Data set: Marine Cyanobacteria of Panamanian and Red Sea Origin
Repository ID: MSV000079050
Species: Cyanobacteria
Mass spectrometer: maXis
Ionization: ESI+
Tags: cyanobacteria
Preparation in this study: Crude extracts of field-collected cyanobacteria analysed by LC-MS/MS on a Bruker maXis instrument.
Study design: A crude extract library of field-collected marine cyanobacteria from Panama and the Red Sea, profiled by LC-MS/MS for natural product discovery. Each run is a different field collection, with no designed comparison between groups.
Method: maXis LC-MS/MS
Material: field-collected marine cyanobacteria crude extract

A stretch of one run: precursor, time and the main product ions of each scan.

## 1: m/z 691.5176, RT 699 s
>10%: [689.5082 691.5101]
<10%: [353.2266 411.2734 412.2898 418.2558 465.2459 474.2936 559.3572 688.4931 688.6172]

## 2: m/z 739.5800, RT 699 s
>10%: [205.0870 244.1359 251.0924 262.1459 269.1028 290.1420 306.1332 308.1507 381.2247 460.2649 518.2734 551.4170 572.3932 630.3997 632.4111 665.4992 682.4994 684.5186]

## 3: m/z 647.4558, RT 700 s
>10%: [535.3265 647.4528]
<10%: [193.0491 211.0609 213.0759 303.1617 311.0761 363.1772 423.1970 424.2007 475.3007 477.3186 536.3279 537.3401 587.4236 588.4330 589.4426 644.4982]

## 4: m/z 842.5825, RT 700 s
>10%: [318.1706 346.1646 364.1782 842.5756]
<10%: [122.0966 273.1508 282.1514 300.1592 309.1352 328.1547 670.4276 671.4318 722.5294 730.4442 782.5560 783.5615 839.5061 839.6079]

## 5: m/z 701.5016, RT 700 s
>10%: [365.1323 477.2445 478.2449 589.3751 698.5344 701.4982]
<10%: [347.1119 469.3278 556.0455 563.5420 591.3764 647.4602 648.4531 697.5174 699.3804 699.5372]

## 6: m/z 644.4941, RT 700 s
>10%: [165.0556 193.0517 211.0600 213.0776 251.0547 363.1786 423.1999 424.2063 474.2922 475.3024 535.3246 536.3295 587.4293 644.4893]
<10%: [391.2762 476.3079 588.4283 591.3875]

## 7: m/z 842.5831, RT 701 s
>10%: [346.1656 782.5547 842.5776]
<10%: [272.1644 282.1505 300.1587 318.1704 328.1542 347.1685 364.1754 365.1762 610.4040 670.4289 671.4373 722.5354 730.4510 731.4582 783.5568]

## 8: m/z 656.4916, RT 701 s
>10%: [225.0783 293.1744 432.2338 477.3213 478.3290 544.3644 546.3682 601.4350 656.4857]
<10%: [91.0567 207.0676 282.2285 377.1924 394.2893 457.7011 545.3668 549.3394 653.5126]

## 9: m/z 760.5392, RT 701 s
>10%: [548.3944 648.4049 757.5714 758.5715 760.5343]
<10%: [225.0388 300.1716 320.1071 344.9787 436.2668 503.1147 515.3896 536.2853 549.3958 574.3397 649.4039 703.5064 758.2124]

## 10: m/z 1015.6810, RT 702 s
>10%: [370.1933 495.2521 747.5062 895.6538 933.6824 955.6494 956.6551 1012.6739 1015.6711]
<10%: [261.1123 398.1984 416.2132 537.2748 589.3903 761.5438 764.0649 934.6884 954.6284]

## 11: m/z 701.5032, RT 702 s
>10%: [477.2422 589.3688 590.3676 591.3682 698.5278 699.5516 701.4962]
<10%: [167.0968 216.1458 365.1267 391.2755 438.2882 697.5190 699.3700 699.5203]

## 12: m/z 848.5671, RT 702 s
>10%: [122.0950 130.1659 245.1174 263.1323 309.1330 319.1735 347.1695 744.5450 784.5634 785.5571 787.5262 844.5870 845.5863 846.5707 848.5621]
<10%: [394.2220 788.5446 844.7165]

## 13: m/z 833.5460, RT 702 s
>10%: [231.1026 249.1137 259.0977 277.1085 278.1128 295.1190 296.1239 334.1660 346.1672 364.1735 773.5228 829.5980 830.5809 831.5817 833.5387]
<10%: [233.1139 661.4005 774.5171]

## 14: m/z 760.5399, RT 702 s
>10%: [548.3913 549.3943 648.4078 757.5713 758.5727 760.5351]
<10%: [318.1723 364.1823 424.1651 438.2726 465.2373 515.3857 536.2867 578.3798 645.4509 649.4178 756.5417 758.2303]

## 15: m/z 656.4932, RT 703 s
>10%: [151.0746 179.0716 225.0759 377.1911 432.2329 434.2607 437.2162 467.3366 477.3153 489.3185 544.3599 546.3850 547.3770 549.3401 601.4436 656.4846]
<10%: [320.1106 593.8809]

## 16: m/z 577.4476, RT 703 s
>10%: [295.1884 535.2430 575.4286 577.4449]
<10%: [179.1079 205.1595 224.1776 233.1602 237.1448 296.1964 463.2815 515.4070 519.2153 535.3966 536.2212 574.8833 575.3821]

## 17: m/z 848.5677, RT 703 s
>10%: [245.1187 309.1334 347.1689 784.5656 844.5858 845.5849 846.5776 848.5584]
<10%: [263.1280 273.1111 282.1396 291.1210 300.1506 301.1613 318.1693 500.2900 732.4560 788.5269]

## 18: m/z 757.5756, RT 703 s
>10%: [424.1620 476.3066 515.3820 548.3950 549.3964 645.4425 648.4088 650.4339 696.5188 757.5673]
<10%: [346.1230 381.1546 382.1587 642.4600 670.5702 712.3714 730.5512 755.6146]

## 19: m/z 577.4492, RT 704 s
>10%: [295.1891 575.4291 577.4435]
<10%: [123.1234 225.0787 237.1462 238.1468 251.1702 253.1373 296.1896 305.1750 519.2104 535.2363 535.3962 536.2621 536.4000 538.2540 575.3716]

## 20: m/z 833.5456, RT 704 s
>10%: [231.0988 233.1180 259.0968 277.1085 278.1066 295.1177 296.1234 328.1534 334.1655 346.1630 364.1793 661.4699 760.5647 770.5401 829.5929 830.5807 831.5817 833.5385]

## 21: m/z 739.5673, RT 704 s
>10%: [244.1329 251.0905 262.1423 290.1418 308.1497 381.2294 391.2801 460.2694 553.3751 570.3731 572.3951 575.4276 576.4346 630.3939 632.4134 682.5031 684.5112 739.5571]

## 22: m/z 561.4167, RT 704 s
>10%: [449.2873 561.4116]
<10%: [211.0567 282.2792 337.1588 450.3017 559.3771 559.4218 559.4729]

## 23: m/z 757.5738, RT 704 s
>10%: [122.0969 225.0759 274.1476 302.1386 320.1473 326.0917 346.1665 364.1654 515.3066 589.3855 644.4088 645.4491 648.4064 696.5062 753.5765 754.5818 755.5814 757.5657]

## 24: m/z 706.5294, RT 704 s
>10%: [262.1442 306.1349 336.2204 438.2814 550.4166 594.4002 595.4120 703.5222 706.5233]
<10%: [216.1449 224.1324 260.1241 263.1524 324.1599 392.2802 488.3943 533.3621 704.5087]

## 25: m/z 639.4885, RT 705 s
>10%: [151.0748 179.0685 197.0810 207.0652 225.0752 226.0797 264.1251 337.1985 355.2090 467.3371 468.3419 637.4460]
<10%: [133.0622 180.0701 190.1229 227.0818 243.0869 469.3385]

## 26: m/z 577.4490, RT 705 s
>10%: [225.0752 295.1879 575.4258 577.4439]
<10%: [153.0516 161.0606 207.0661 233.1537 237.1378 238.1480 243.0879 253.1466 282.9464 296.1861 355.2068 535.3958 574.3791 575.3726]

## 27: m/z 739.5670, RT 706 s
>10%: [308.1480 391.2785 392.2870 575.4278 576.4304 632.4176 684.5246 698.4437 739.5595]
<10%: [251.0911 262.1457 362.0586 460.2646 486.3585 572.3930 627.4387 630.3961 696.4234]

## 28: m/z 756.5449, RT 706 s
>10%: [302.1375 320.1509 584.3909 756.5363]
<10%: [122.0950 165.0555 256.1330 274.1454 284.1288 321.1518 472.2661 532.2829 585.3987 644.4133 696.5123 697.5238 753.5731 754.5840]

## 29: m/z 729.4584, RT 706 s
>10%: [225.0762 549.3375 601.4426 661.4655 662.4653 663.4730]
<10%: [94.0711 274.1441 320.1487 377.1927 489.3200 550.3418 602.4662 658.4880 659.5054 664.4727 665.4767 666.5347]

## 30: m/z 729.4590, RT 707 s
>10%: [225.0769 659.5038 661.4661 662.4685]
<10%: [189.0535 243.0918 302.1333 450.2778 489.3159 490.3171 546.3933 549.3422 554.4079 601.4434 602.4498 658.4998 664.4705 666.5247]

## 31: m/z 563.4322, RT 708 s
>10%: [451.3017 561.4044 563.4268]
<10%: [180.1025 310.3104 320.1422 339.1726 493.3951 560.4024]

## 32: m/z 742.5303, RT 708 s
>10%: [251.0891 306.1360 308.1484 391.2786 458.2486 487.3075 570.3779 575.4291 576.4342 577.4360 661.4700 682.5062 683.5130 739.5577 740.5644 742.5209]
<10%: [572.3853 687.4781]

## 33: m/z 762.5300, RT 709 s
>10%: [122.0952 219.1010 247.1016 265.1075 320.1521 321.1534 658.4958 758.5452 759.5507 760.5532 762.5215]
<10%: [130.1609 191.1150 257.1338 274.1415 292.1564 701.4991 702.5005]

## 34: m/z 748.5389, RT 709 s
>10%: [228.0868 233.0814 251.0908 320.1497 576.3867 666.5283 688.5085 689.5146 748.5308]
<10%: [182.0809 256.1327 312.1467 424.2706 442.2818 554.4019 687.4800 690.5146 709.3798]

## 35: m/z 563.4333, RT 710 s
>10%: [561.4037 563.4278]
<10%: [339.1712 399.0531 451.2987 452.3121 561.5035]

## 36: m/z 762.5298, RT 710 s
>10%: [219.0999 247.0929 265.1074 266.1110 322.1541 698.5267 701.4938 702.4879 758.5434 759.5456 760.5422 762.5222]
<10%: [191.1063 201.0918 203.1087 279.0844 646.4178 649.3887]

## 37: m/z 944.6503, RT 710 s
>10%: [215.0818 313.1055 328.1595 331.1158 335.2227 337.1295 359.1106 377.1231 395.1292 451.1931 477.3289 661.4623 662.4584 887.5872 889.5797 941.6463 942.6394 944.6435]

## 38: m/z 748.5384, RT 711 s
>10%: [233.0807 251.0917 320.1493 688.5083 689.5132 709.3818 748.5306]
<10%: [182.0828 211.0602 256.1331 274.1411 554.4061 562.4105 576.3853 577.3865 710.3765 711.3782 744.5296]

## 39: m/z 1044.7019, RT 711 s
>10%: [1042.6840 1044.6967]
<10%: [358.2519 386.1883 393.1563 410.2512 432.2032 444.2030 472.1960 473.2063 561.3661 872.5284 926.5907 982.6465 984.6630 985.6676 986.6843 1040.7697]

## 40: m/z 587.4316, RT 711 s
>10%: [584.4720 587.4280]
<10%: [133.1038 159.1242 173.1307 179.1038 236.1684 245.1429 305.2309 415.2803 478.3489 583.9000 584.8705 585.4304]

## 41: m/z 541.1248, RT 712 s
>10%: [167.0405 541.1201]
<10%: [147.0632 185.0426 282.0516 301.0624 302.0523 521.1322]

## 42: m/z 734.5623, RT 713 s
>10%: [117.0717 124.0890 149.0563 173.0595 175.0773 228.1374 246.1489 256.1352 274.1464 275.1412 284.1313 292.1531 302.1400 320.1493 321.1561 338.1614 450.2864 562.4088]

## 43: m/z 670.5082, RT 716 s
>10%: [446.2505 558.3771 559.3799 670.5024]
<10%: [316.1152 334.1293 335.1244 337.2410 428.2404 429.2463 447.2525 560.3814]

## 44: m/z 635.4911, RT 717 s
>10%: [353.2292 635.4861]
<10%: [253.1426 295.1862 311.1988 337.2085 354.2357 543.0559 593.4429 594.4318 632.4380 633.1453 633.4095 633.4483]

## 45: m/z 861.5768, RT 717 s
>10%: [311.1123 351.1080 801.5534 858.6020 861.5664]
<10%: [229.0890 247.0933 293.1032 293.1727 309.0883 333.0952 352.1018 391.2163 690.4404 802.5474 803.5656 804.5688 859.6058]

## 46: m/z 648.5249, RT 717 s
>10%: [121.0646 147.1164 150.0930 174.1272 175.1080 177.1303 178.1302 202.1244 203.1242 204.1386 205.1450 222.1183 248.1264 276.1239 277.1258 294.1342 295.1363 406.2618]

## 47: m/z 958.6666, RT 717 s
>10%: [349.1247 360.1793 897.6219 898.6338 901.5978 956.6421 958.6587]
<10%: [321.1316 370.1579 404.1630 406.1848 674.3748 786.5159 846.5374 847.5471 896.6111 899.6538 902.6283]

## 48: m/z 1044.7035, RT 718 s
>10%: [984.6600 1042.6835 1044.6973]
<10%: [375.1435 384.1742 386.1922 393.1487 393.1840 394.1668 431.1768 432.2047 472.1982 504.2478 562.3192 930.5625 985.6810 988.6602 1041.7351]

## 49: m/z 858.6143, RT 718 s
>10%: [241.0918 259.0959 287.0901 293.1006 293.1739 309.0946 310.1099 311.1154 333.0948 351.1057 689.4255 749.4427 801.5476 802.5450 803.5618 855.6047 856.6005 858.6074]

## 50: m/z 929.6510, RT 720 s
>10%: [869.6166 870.6231 929.6423]
<10%: [321.1831 349.1727 379.1772 409.1885 451.2585 479.3066 545.3491 563.3698 564.3793 676.5131 714.5113 735.5161 757.4975 847.6345 849.6497]

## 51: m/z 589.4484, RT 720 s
>10%: [587.4266 589.4440]
<10%: [88.0007 125.1314 127.0740 177.0883 191.1802 201.1622 219.1746 240.9612 263.1743 478.3514 527.3966 586.5187 587.4891]

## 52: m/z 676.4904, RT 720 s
>10%: [122.0954 193.0845 211.0942 239.0879 240.0966 425.3239 451.2364 503.3374 504.3368 563.3525 564.3572 575.4334 615.4738 616.4682 672.5030 673.5056 674.5064 676.4836]

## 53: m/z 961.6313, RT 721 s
>10%: [349.1264 898.6347 901.5974 957.6421 958.6567 959.6592 961.6210]
<10%: [257.1148 303.1224 321.1288 331.1162 350.1300 367.1387 388.1757 406.1846 423.2022 899.6412 902.6140]

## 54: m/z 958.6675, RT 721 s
>10%: [349.1275 406.1853 898.6321 956.6417 958.6559]
<10%: [303.1223 321.1317 331.1163 350.1299 351.1349 367.1380 388.1755 405.1915 407.1833 897.6374 899.6362 901.6045 902.6048]

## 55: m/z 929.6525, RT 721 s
>10%: [321.1768 367.1833 847.6409 869.6208 870.6228 871.6289 929.6409]
<10%: [303.1742 332.1452 349.1771 410.1945 433.2375 451.2390 563.3639 675.4836 757.4922 848.6550 861.5658]

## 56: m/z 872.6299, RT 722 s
>10%: [323.1102 360.1405 700.4851 760.4954 816.5936 870.6034 872.6214]
<10%: [295.1159 305.1012 374.1938 420.1971 588.3516 703.4310 758.4940 763.4478 810.6086 813.6110 817.5988]

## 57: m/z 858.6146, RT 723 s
>10%: [247.0964 269.0805 273.0757 287.0912 288.0981 293.1028 293.1729 309.0956 311.1106 330.1280 333.0966 335.2185 351.1064 749.4404 801.5486 855.6066 856.6036 858.6064]

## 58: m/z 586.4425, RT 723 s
>10%: [219.1832 247.1640 265.1797 362.1858 363.1923 418.2473 419.2496 474.3129 475.3151 530.3690 586.4400]
<10%: [135.1179 162.1032 229.1611 282.1623 306.1235 583.3058 584.4596]

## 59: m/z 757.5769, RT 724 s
>10%: [515.3818 645.4452 757.5715]
<10%: [376.2480 403.2572 431.2521 432.2354 433.2433 515.3026 516.3867 533.3212 534.3179 543.3752 544.3643 561.3932 583.4526 646.4515 647.4477]

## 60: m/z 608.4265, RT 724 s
>10%: [608.4191]
<10%: [566.3773 605.4277 605.7944 606.4225]

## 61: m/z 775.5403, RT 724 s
>10%: [663.4071 775.5352]
<10%: [233.1145 239.0884 265.0690 267.0842 477.2065 533.2745 551.2803 589.3391 603.3819 607.3483 664.4120 665.4160 719.4740 720.4861 772.5294 773.5635]

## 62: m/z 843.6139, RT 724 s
>10%: [305.1482 783.5877 843.6093]
<10%: [306.2038 406.1468 417.2761 570.3811 601.4281 649.4754 731.4818 761.6044 762.6095 775.5373 776.5422 777.5464 784.5921 785.5883 799.5308]

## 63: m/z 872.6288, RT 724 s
>10%: [870.6073 872.6226]
<10%: [259.0974 277.1085 305.1053 323.1140 334.1582 362.1537 420.2002 700.4735 757.5359 758.4781 760.4963 761.4941 812.5980 813.5997 815.5630 816.5869]

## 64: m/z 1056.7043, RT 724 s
>10%: [444.2027 1056.6956]
<10%: [362.1719 364.2093 380.2048 382.2041 398.1858 400.2043 426.1896 445.1989 462.2217 862.5953 884.5580 885.5475 945.5865 996.6696 997.6827 998.6927]

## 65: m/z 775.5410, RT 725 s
>10%: [663.4083 775.5342]
<10%: [221.0789 239.0941 267.0887 285.0960 335.2179 391.2822 477.2090 533.2724 551.2831 589.3374 664.4122 665.4184 666.4256 715.4905 717.5313 719.4729]

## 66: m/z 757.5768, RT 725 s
>10%: [515.3835 645.4429 646.4494 757.5715]
<10%: [223.0655 302.1398 403.3245 414.2188 431.2503 432.2365 433.2496 515.3112 516.3826 533.3235 543.3745 544.3658 561.3867 627.4244]

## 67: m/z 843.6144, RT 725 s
>10%: [783.5822 843.6073]
<10%: [277.1547 305.1545 306.1493 323.1537 650.4793 671.4614 731.4842 732.4799 761.6061 762.6132 763.6088 775.5256 776.5347 777.5337 784.5828 785.5961]

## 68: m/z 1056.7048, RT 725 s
>10%: [444.2017 1056.6958]
<10%: [315.1789 352.1926 380.1849 388.2553 398.1961 416.2008 426.1890 445.1950 486.2740 884.5610 937.6639 996.6780 997.6909 998.7052 1053.7310 1054.7562]

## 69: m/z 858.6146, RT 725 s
>10%: [169.0486 209.0786 291.0886 293.1052 305.0997 309.0973 311.1118 323.1148 348.1422 351.1130 519.3696 581.2760 605.4031 749.4493 801.5491 855.6008 856.6160 858.6052]

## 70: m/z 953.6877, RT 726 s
>10%: [314.1770 332.1840 337.1248 342.1700 349.1207 361.1731 370.1603 386.1589 388.1749 404.1747 406.1836 421.2562 461.2274 786.5153 789.5509 898.6380 899.6392 953.6798]

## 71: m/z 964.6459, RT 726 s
>10%: [303.1225 321.1359 331.1192 349.1283 367.1378 901.6036 960.6640 961.6258 962.6277 964.6448]
<10%: [257.1194 285.1115 313.1088 350.1342 377.2038 423.2034 959.6542 961.1638]

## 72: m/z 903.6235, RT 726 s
>10%: [238.2162 903.6198]
<10%: [322.2121 589.4333 594.2297 791.4891 792.5031 829.5409 839.5052 843.6563 899.5860 900.6288 901.5878]

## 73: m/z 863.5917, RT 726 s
>10%: [207.1027 209.0831 233.0811 293.1012 311.1135 801.5536 859.6019 861.5701 863.5850]
<10%: [201.0899 247.0978 265.1092 291.0864 294.1035 367.1752 802.5426 802.5778 860.6160]

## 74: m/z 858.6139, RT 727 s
>10%: [229.0869 237.1105 265.1057 280.1543 291.0860 293.1016 293.1725 311.1130 335.2167 348.1449 477.3056 519.3646 689.4206 801.5473 803.5620 856.5981 856.6207 858.6027]
